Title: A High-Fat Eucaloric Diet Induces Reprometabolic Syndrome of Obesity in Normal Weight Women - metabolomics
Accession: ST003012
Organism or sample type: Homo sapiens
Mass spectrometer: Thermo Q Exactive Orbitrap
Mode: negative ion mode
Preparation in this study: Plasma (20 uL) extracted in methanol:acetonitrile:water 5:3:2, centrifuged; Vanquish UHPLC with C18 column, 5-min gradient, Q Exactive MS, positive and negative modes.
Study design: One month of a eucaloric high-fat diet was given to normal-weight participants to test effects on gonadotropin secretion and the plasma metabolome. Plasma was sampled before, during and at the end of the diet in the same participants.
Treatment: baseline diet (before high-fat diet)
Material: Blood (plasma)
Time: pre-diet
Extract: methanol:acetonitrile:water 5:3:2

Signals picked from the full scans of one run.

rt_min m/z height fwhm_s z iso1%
4.20 66.016 2.4e4 11 - -
4.20 180.912 1.9e4 12 - -
4.20 153.041 1.9e4 2 - -
4.21 165.066 2.9e4 15 - -
4.21 121.039 3.3e5 29 - -
4.21 140.045 2.5e5 25 - -
4.21 98.035 1.4e5 23 - -
4.21 149.035 6.9e4 9 - -
4.21 150.937 6.8e4 11 - -
4.21 260.902 6.0e4 18 - -
4.21 209.068 3.9e4 8 - -
4.21 168.948 3.8e4 24 - -
4.21 196.072 3.5e4 21 - -
4.21 123.030 3.5e4 10 - -
4.21 247.886 2.5e4 3 - -
4.21 96.044 2.4e4 13 - -
4.21 332.946 2.1e4 4 - -
4.22 161.893 3.7e5 31 - -
4.22 224.938 1.8e5 17 - -
4.22 238.954 1.1e5 11 - -
4.22 196.943 7.2e4 20 - -
4.22 178.932 7.1e4 14 - -
4.22 256.910 5.9e4 18 - -
4.22 203.990 5.3e4 12 - -
4.23 232.946 2.1e4 4 - -
4.24 252.970 3.2e4 14 - -
4.24 207.105 2.1e4 5 - -
4.24 171.019 1.8e4 2 - -
4.25 164.895 3.6e5 31 - -
4.25 234.872 2.1e5 38 - -
4.25 118.965 1.6e5 16 - -
4.25 90.970 4.7e4 15 - -
4.25 270.926 2.8e4 14 - -
4.25 318.930 2.6e4 7 - -
4.25 152.082 2.1e4 9 - -
4.26 163.050 2.2e4 10 - -
4.26 274.918 2.0e4 2 - -
4.26 100.998 9.2e4 2 - -
4.27 184.072 2.8e4 13 - -
4.27 223.083 2.4e4 10 - -
4.27 220.084 2.2e4 3 - -
4.28 189.041 1.9e4 3 - -
4.29 116.924 1.1e5 10 - -
4.29 194.056 5.1e4 19 - -
4.29 153.041 2.5e4 13 - -
4.29 210.921 2.4e4 11 - -
4.29 126.038 2.1e4 13 - -
4.29 165.030 2.1e4 10 - -
4.29 76.003 2.0e4 6 - -
4.29 145.097 1.7e4 8 - -
4.29 84.021 3.8e4 28 - -
4.29 92.013 1.9e4 3 - -
4.30 171.077 1.9e4 13 - -
4.30 77.013 1.6e4 5 - -
4.31 236.870 1.3e5 41 - -
4.31 208.072 2.7e4 10 - -
4.31 197.067 2.1e4 9 - -
4.31 190.928 2.0e4 12 - -
4.31 139.943 2.0e4 7 - -
4.31 138.018 1.9e4 13 - -
4.31 242.873 1.2e5 38 - -
4.34 195.052 2.5e4 10 - -
4.34 238.870 2.3e5 41 - -
4.34 259.819 1.9e4 5 - -
4.34 230.948 1.8e4 11 - -
4.34 260.818 1.8e4 7 - -
4.34 207.052 1.8e4 7 - -
4.34 201.858 1.7e4 5 - -
4.34 110.071 1.2e4 5 - -
4.35 96.976 8.9e4 2 - -
4.35 145.061 2.0e4 2 - -
4.35 199.851 1.6e4 2 - -
4.35 135.038 1.6e4 7 - -
4.35 130.928 1.5e4 2 - -
4.37 210.900 2.3e4 14 - -
4.37 148.918 2.0e4 10 - -
4.37 269.983 1.8e4 5 - -
4.37 142.943 1.7e4 4 - -
4.37 136.936 1.7e4 9 - -
4.37 316.877 1.6e4 5 - -
4.37 196.910 1.6e4 6 - -
4.37 247.886 1.6e4 4 - -
4.38 93.044 1.9e4 13 - -
4.38 198.905 1.6e4 6 - -
4.38 156.066 1.6e4 6 - -
4.38 124.003 1.5e4 8 - -
4.38 192.041 1.5e4 3 - -
4.38 184.889 1.3e4 8 - -
4.40 250.867 2.1e4 16 - -
4.40 256.866 3.5e4 26 - -
4.40 151.025 1.2e4 9 - -
4.42 151.014 1.2e4 3 - -
4.43 254.865 2.2e4 23 - -
4.43 214.948 1.6e4 2 - -
4.43 312.899 1.3e4 4 - -
4.43 112.022 1.2e4 6 - -
4.44 253.866 2.5e4 17 - -
4.44 145.086 1.2e4 3 - -
4.44 137.071 1.2e4 5 - -
4.47 100.998 1.0e5 3 - -
4.47 99.990 1.5e4 5 - -
4.49 270.860 1.7e4 22 - -
4.49 202.073 1.4e4 5 - -
4.49 192.041 1.2e4 4 - -
4.50 88.039 1.4e4 2 - -
4.51 277.996 1.4e4 3 - -
4.53 155.070 1.4e4 5 - -
4.53 183.040 1.2e4 10 - -
4.53 151.014 1.2e4 4 - -
4.53 201.904 1.1e4 17 - -
4.53 214.948 1.5e4 5 - -
4.53 266.862 1.5e4 22 - -
4.53 114.055 1.4e4 10 - -
4.53 207.052 1.4e4 16 - -
4.53 133.013 1.2e4 8 - -
4.53 156.990 1.1e4 5 - -
4.54 272.861 2.7e4 21 - -
4.55 269.861 1.7e4 20 - -
4.55 188.010 1.2e4 2 - -
4.55 147.920 1.2e4 2 - -
4.55 160.024 1.1e4 2 - -
4.56 83.026 2.0e4 16 - -
4.60 141.091 1.1e4 11 - -
4.61 172.965 1.3e4 12 - -
4.62 80.000 1.3e4 5 - -
4.62 311.902 1.1e4 9 - -
4.63 215.914 1.2e4 9 - -
4.64 116.924 4.0e4 5 - -
4.64 210.900 1.4e4 21 - -
4.65 99.990 1.7e4 15 - -
4.66 115.002 1.9e4 25 - -
4.66 81.008 1.3e4 10 - -
4.69 172.997 1.7e4 6 - -
4.69 172.964 1.3e4 8 - -
4.69 169.086 1.2e4 4 - -
4.69 348.999 1.1e4 12 - -
4.69 137.071 1.1e4 3 - -
4.74 158.045 1.1e4 6 - -
4.75 116.924 4.1e4 3 - -
4.75 165.077 1.3e4 10 - -
4.75 135.066 1.2e4 9 - -
4.75 101.932 1.2e4 7 - -
4.77 115.002 1.7e4 3 - -
4.77 180.077 1.2e4 17 - -
4.78 131.035 2.3e4 14 - -
4.78 116.962 2.0e4 26 - -
4.78 214.948 1.4e4 24 - -
4.78 203.057 1.3e4 16 - -
4.78 194.988 1.2e4 13 - -
4.78 350.861 1.2e4 16 - -
4.78 208.939 1.2e4 23 - -
4.78 112.026 1.2e4 8 - -
4.79 100.022 1.2e4 28 - -
4.80 277.996 1.1e4 5 - -
4.84 115.002 2.1e4 5 - -
4.84 217.854 1.3e4 6 - -
4.90 234.932 1.4e4 8 - -
4.90 172.965 1.3e4 7 - -
4.91 155.056 1.2e4 10 - -
4.96 138.018 1.7e4 11 - -
